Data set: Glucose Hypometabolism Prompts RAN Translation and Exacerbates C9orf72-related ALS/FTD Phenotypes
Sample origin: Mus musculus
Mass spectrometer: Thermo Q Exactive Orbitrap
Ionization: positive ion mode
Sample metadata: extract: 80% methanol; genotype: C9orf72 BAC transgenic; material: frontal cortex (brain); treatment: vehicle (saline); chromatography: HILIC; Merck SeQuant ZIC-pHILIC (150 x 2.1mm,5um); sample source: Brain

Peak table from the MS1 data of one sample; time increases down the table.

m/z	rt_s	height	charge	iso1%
126.102	476	2.7e4	-	-
304.165	476	2.5e4	-	-
271.139	476	2.5e4	-	-
170.117	476	2.5e4	-	-
112.087	477	3.1e5	-	-
192.122	477	2.2e5	1	10
161.107	477	1.0e5	-	-
190.107	477	1.0e5	-	-
339.132	477	8.0e4	-	-
228.084	477	4.9e4	-	-
233.914	477	4.7e4	-	-
252.015	477	4.2e4	-	-
400.243	477	4.1e4	-	-
216.142	477	2.7e4	-	-
316.953	477	2.4e4	-	-
152.070	478	2.1e5	-	-
284.159	478	5.4e4	-	-
334.963	478	4.2e4	-	-
133.076	478	3.7e4	-	-
245.082	478	2.4e4	-	-
132.076	480	3.4e5	-	-
228.097	480	1.0e5	-	-
168.123	480	9.0e4	-	-
212.149	480	4.3e4	-	-
605.829	480	3.3e4	-	-
228.195	480	3.1e4	-	-
215.138	481	2.8e5	-	-
213.123	481	2.6e5	-	-
217.118	481	2.2e5	1	14
183.120	481	1.8e5	-	-
137.071	481	1.5e5	-	-
146.165	481	1.1e5	-	-
119.083	481	8.6e4	-	-
123.091	481	6.3e4	-	-
601.333	481	4.0e4	-	-
106.086	481	3.7e4	-	-
152.081	481	3.0e4	-	-
158.165	481	2.9e4	-	-
320.038	481	2.8e4	-	-
230.033	481	2.8e4	-	-
242.113	481	2.7e4	-	-
94.065	482	3.3e5	1	6
244.079	482	2.4e5	-	-
405.198	482	4.0e4	-	-
145.097	482	3.7e4	-	-
161.070	482	2.8e4	-	-
149.059	482	2.7e4	-	-
257.080	483	4.1e4	-	-
263.084	483	3.4e4	-	-
134.060	483	3.4e4	-	-
163.126	483	2.8e4	-	-
88.075	484	3.9e5	-	-
287.116	484	1.6e5	-	-
270.143	484	9.8e4	-	-
174.127	484	8.2e4	-	-
162.050	484	7.5e4	-	-
184.096	484	7.1e4	-	-
279.062	484	6.8e4	-	-
129.065	484	5.6e4	-	-
156.102	484	4.1e4	-	-
79.990	484	4.1e4	-	-
242.151	484	2.9e4	-	-
140.081	484	2.9e4	-	-
281.148	484	2.6e4	-	-
134.071	484	2.4e4	-	-
146.081	486	4.2e5	-	-
140.001	486	1.8e5	-	-
163.053	486	1.7e5	-	-
219.018	486	1.3e5	-	-
220.070	486	1.1e5	-	-
271.053	486	8.7e4	-	-
185.021	486	7.2e4	-	-
276.065	486	7.1e4	-	-
139.086	486	6.3e4	-	-
221.016	486	6.0e4	-	-
194.048	486	5.4e4	-	-
114.055	486	5.0e4	-	-
207.158	486	4.1e4	-	-
252.143	486	3.8e4	-	-
175.119	486	3.7e4	-	-
371.239	486	3.2e4	-	-
309.098	486	3.1e4	-	-
312.122	486	3.0e4	-	-
287.026	486	2.9e4	-	-
684.200	486	2.8e4	-	-
249.071	486	2.6e4	-	-
334.104	486	2.4e4	-	-
327.157	487	1.9e5	1	15
302.206	487	1.8e5	-	-
113.071	487	1.2e5	-	-
245.160	487	1.0e5	-	-
231.133	487	9.3e4	-	-
205.118	487	8.8e4	-	-
156.076	487	6.2e4	-	-
188.054	487	5.9e4	-	-
186.087	487	4.5e4	-	-
240.108	487	4.4e4	-	-
239.087	487	4.3e4	-	-
610.182	487	4.1e4	-	-
172.133	487	3.6e4	-	-
174.038	487	3.4e4	-	-
119.016	487	3.3e4	-	-
307.043	487	3.0e4	-	-
299.118	488	3.7e5	1	8
347.106	488	3.4e5	1	15
217.154	488	2.1e5	-	-
160.034	488	1.4e5	-	-
182.084	488	1.3e5	-	-
255.064	488	1.2e5	-	-
342.151	488	1.1e5	-	-
399.161	488	9.2e4	-	-
423.092	488	6.4e4	-	-
267.133	488	4.4e4	-	-
240.065	488	4.3e4	-	-
318.022	488	4.0e4	-	-
328.062	489	1.5e5	-	-
198.025	489	9.0e4	-	-
134.081	489	3.9e4	-	-
187.180	489	3.4e4	-	-
201.060	489	3.2e4	-	-
567.188	489	3.1e4	-	-
214.038	489	2.6e4	-	-
202.122	490	1.1e5	-	-
277.046	490	6.6e4	-	-
208.074	490	6.5e4	-	-
206.991	490	6.3e4	-	-
153.053	490	5.7e4	-	-
164.091	490	5.4e4	-	-
226.047	490	4.5e4	-	-
315.091	490	4.3e4	-	-
153.040	490	4.0e4	-	-
277.136	490	3.9e4	-	-
334.160	490	3.3e4	-	-
125.090	490	3.3e4	-	-
89.079	490	2.7e4	-	-
206.077	492	4.0e5	-	-
147.117	492	2.3e5	-	-
158.092	492	1.4e5	-	-
167.048	492	1.0e5	-	-
172.169	492	7.1e4	-	-
589.171	492	6.9e4	-	-
138.055	492	5.4e4	-	-
285.095	492	4.4e4	-	-
261.068	492	2.7e4	-	-
182.092	493	3.1e4	-	-
263.060	494	4.1e4	-	-
219.097	495	4.4e5	1	10
204.994	497	1.0e5	-	-
710.135	497	4.1e4	-	-
153.065	497	4.0e4	-	-
184.060	497	3.2e4	-	-
537.164	497	3.1e4	-	-
227.068	497	2.8e4	-	-
241.079	498	3.1e5	1	9
688.154	498	2.2e5	1	26
139.017	498	9.7e4	-	-
180.044	498	9.1e4	-	-
324.127	498	8.0e4	-	-
104.094	498	6.5e4	-	-
109.076	498	6.4e4	-	-
274.091	498	5.1e4	-	-
184.045	498	4.3e4	-	-
107.114	498	3.5e4	-	-
97.039	498	2.7e4	-	-
257.053	498	2.4e4	-	-
359.102	499	1.5e5	-	-
161.092	499	4.0e4	-	-
191.146	499	3.9e4	-	-
207.206	499	3.5e4	-	-
166.051	500	8.7e4	-	-
238.030	500	2.8e4	-	-
631.118	500	2.4e4	-	-
197.004	501	1.2e5	-	-
174.013	501	1.1e5	-	-
215.063	501	1.1e5	-	-
228.083	501	3.6e4	-	-
145.097	501	3.3e4	-	-
294.092	501	2.4e4	-	-
234.076	503	3.7e5	-	-
347.155	503	1.0e5	-	-
250.050	503	8.9e4	-	-
269.043	503	7.9e4	-	-
310.069	503	4.6e4	-	-
190.143	504	3.4e5	-	-
141.065	504	1.4e5	-	-
175.022	504	1.4e5	-	-
369.136	504	8.0e4	-	-
325.037	504	7.8e4	-	-
190.107	504	7.6e4	-	-
191.102	504	6.4e4	-	-
262.128	504	5.2e4	-	-
346.109	504	5.1e4	-	-
216.048	504	5.0e4	-	-
167.081	504	4.9e4	-	-
291.025	504	4.6e4	-	-
303.055	504	2.8e4	-	-
189.123	505	3.0e5	-	-
280.138	505	1.7e5	-	-
310.175	505	1.4e5	-	-
179.048	505	6.8e4	-	-
215.039	505	6.7e4	-	-
139.086	505	5.3e4	-	-
211.105	505	4.3e4	-	-
214.145	505	2.9e4	-	-
146.081	506	3.5e5	-	-
175.107	506	3.2e5	-	-
227.113	506	1.4e5	-	-
369.212	506	1.0e5	-	-
371.149	506	7.4e4	-	-
169.079	507	8.2e4	-	-
103.039	507	4.1e4	-	-
248.169	509	7.4e4	-	-
184.094	510	2.0e5	-	-
144.065	510	1.3e5	-	-
161.130	510	1.2e5	-	-
155.117	510	8.7e4	-	-
183.061	510	8.6e4	-	-
211.068	511	3.3e5	-	-
212.127	511	2.8e5	-	-
266.114	511	7.6e4	-	-
235.080	511	2.5e4	-	-
148.993	512	3.3e4	-	-
104.098	513	2.9e5	-	-
147.117	513	1.8e5	-	-
107.966	513	1.1e5	-	-
243.183	515	4.4e5	-	-
536.164	515	5.9e4	-	-
225.029	516	8.1e4	-	-
206.027	516	4.9e4	-	-
96.063	516	4.5e4	-	-
159.157	517	9.2e4	-	-
207.158	517	4.8e4	-	-
189.086	518	3.9e5	-	-
124.075	518	1.7e5	-	-
144.047	520	7.8e4	-	-
179.063	520	6.3e4	-	-
88.112	520	5.0e4	-	-
346.031	520	4.8e4	-	-
162.119	521	2.7e5	-	-
144.102	521	1.8e5	-	-
104.129	521	8.8e4	-	-
124.039	521	7.1e4	-	-
164.119	521	6.0e4	-	-
84.044	521	4.3e4	-	-
311.022	521	3.8e4	-	-
162.122	522	1.2e5	-	-
149.128	522	7.1e4	-	-
149.117	522	5.9e4	-	-
124.112	522	4.5e4	-	-
208.990	522	4.0e4	-	-
217.154	523	2.4e5	-	-
226.044	523	2.3e5	-	-
147.117	523	2.2e5	-	-
118.065	523	6.6e4	-	-
145.133	523	6.5e4	-	-
167.012	523	3.8e4	-	-
305.097	523	3.8e4	-	-
242.018	523	3.4e4	-	-
327.079	523	3.2e4	-	-
172.060	523	3.0e4	-	-
208.039	523	3.0e4	-	-
123.044	525	2.0e5	-	-
147.044	525	1.2e5	-	-
119.049	525	1.2e5	-	-
122.071	525	1.0e5	-	-
139.017	525	9.4e4	-	-
223.107	525	9.1e4	-	-
123.091	525	5.5e4	-	-
206.991	525	5.2e4	-	-
280.048	525	5.0e4	-	-
112.112	525	4.9e4	-	-
106.045	525	4.8e4	-	-
302.030	525	4.3e4	-	-
79.990	525	4.0e4	-	-
153.102	525	4.0e4	-	-
184.045	525	3.9e4	-	-
393.296	525	3.7e4	-	-
229.154	525	2.6e4	-	-
190.118	525	2.6e4	-	-
116.107	526	2.4e5	-	-
200.022	526	2.4e5	1	8
100.112	526	2.1e5	-	-
261.144	526	9.2e4	-	-
240.065	526	4.3e4	-	-
343.056	526	3.8e4	-	-
321.075	526	3.5e4	-	-
538.161	526	2.7e4	-	-
182.025	526	2.5e4	-	-
384.032	526	2.5e4	-	-
146.165	527	1.5e5	-	-
129.065	527	1.4e5	-	-
97.076	527	6.4e4	-	-
164.070	527	4.4e4	-	-
205.055	527	2.8e4	-	-
304.174	528	2.3e5	1	14
244.094	528	9.3e4	-	-
183.073	528	9.0e4	-	-
180.044	528	7.3e4	-	-
120.102	528	6.1e4	-	-
150.112	528	4.6e4	-	-
179.994	528	4.0e4	-	-
247.003	528	3.8e4	-	-
244.057	528	3.5e4	-	-
162.089	528	3.5e4	-	-
226.091	528	3.4e4	-	-
201.086	528	3.4e4	-	-
111.091	528	3.1e4	-	-
134.060	528	2.9e4	-	-
224.087	528	2.6e4	-	-
184.085	528	2.4e4	-	-
143.081	530	1.6e5	-	-
225.071	530	1.4e5	-	-
357.212	530	9.3e4	-	-
144.927	530	4.6e4	-	-
246.144	530	4.2e4	-	-
156.101	530	4.1e4	-	-
135.120	530	3.8e4	-	-
146.018	530	3.6e4	-	-
126.066	530	3.5e4	-	-
172.133	530	3.4e4	-	-
247.096	530	3.1e4	-	-
251.184	530	2.8e4	-	-
76.076	530	2.8e4	-	-
123.078	530	2.7e4	-	-
218.033	530	2.7e4	-	-
295.128	530	2.3e4	-	-
184.108	531	1.5e5	-	-
242.052	531	6.1e4	-	-
257.123	531	5.9e4	-	-
151.086	531	5.8e4	-	-
148.060	531	4.5e4	-	-
135.055	531	3.2e4	-	-
76.039	531	2.8e4	-	-
227.069	531	2.8e4	-	-
144.065	532	3.6e5	1	7
134.081	532	1.9e5	-	-
115.086	532	1.0e5	-	-
262.981	532	8.3e4	-	-
140.037	532	6.1e4	-	-
139.043	532	3.5e4	-	-
122.076	532	3.4e4	-	-
158.012	532	2.8e4	-	-
127.061	532	2.5e4	-	-
134.117	533	3.9e5	-	-
224.064	533	9.4e4	-	-
155.081	533	7.3e4	-	-
129.102	533	5.2e4	-	-
333.168	533	4.3e4	-	-
202.082	533	3.9e4	-	-
107.049	533	3.6e4	-	-
431.248	533	3.6e4	-	-
158.165	533	3.5e4	-	-
84.057	533	3.3e4	-	-
306.985	533	3.2e4	-	-
453.121	533	3.1e4	-	-
217.104	533	3.0e4	-	-
121.064	533	2.4e4	-	-
210.169	533	2.4e4	-	-
224.112	535	2.6e5	1	12
231.000	535	2.5e5	-	-
100.075	535	2.0e5	-	-
74.060	535	1.4e5	-	-
168.123	535	1.2e5	-	-
166.097	535	8.8e4	-	-
352.122	535	8.3e4	-	-
131.118	535	7.4e4	-	-
180.101	535	6.5e4	-	-
204.063	535	5.3e4	-	-
178.107	535	4.9e4	-	-
334.973	535	4.7e4	-	-
171.076	535	4.4e4	-	-
141.102	535	4.1e4	-	-
270.148	535	3.3e4	-	-
119.082	535	3.3e4	-	-
127.123	535	3.2e4	-	-
307.035	535	2.9e4	-	-
173.128	535	2.7e4	-	-
439.010	535	2.6e4	-	-
84.081	536	3.9e5	1	7
209.018	536	3.6e5	-	-
204.122	536	3.5e5	-	-
137.045	536	3.3e5	1	8
154.026	536	2.4e5	-	-
213.123	536	8.8e4	-	-
291.069	536	6.5e4	-	-
87.044	536	6.0e4	-	-
431.140	536	4.8e4	-	-
246.974	536	4.8e4	-	-
145.097	536	4.8e4	-	-
160.096	536	4.8e4	-	-
312.991	536	4.6e4	-	-
153.066	536	3.9e4	-	-
326.030	536	3.8e4	-	-
272.026	536	3.3e4	-	-
191.164	536	2.9e4	-	-
313.002	536	2.7e4	-	-
420.104	536	2.7e4	-	-
208.133	536	2.7e4	-	-
216.160	536	2.4e4	-	-
246.108	536	2.4e4	-	-
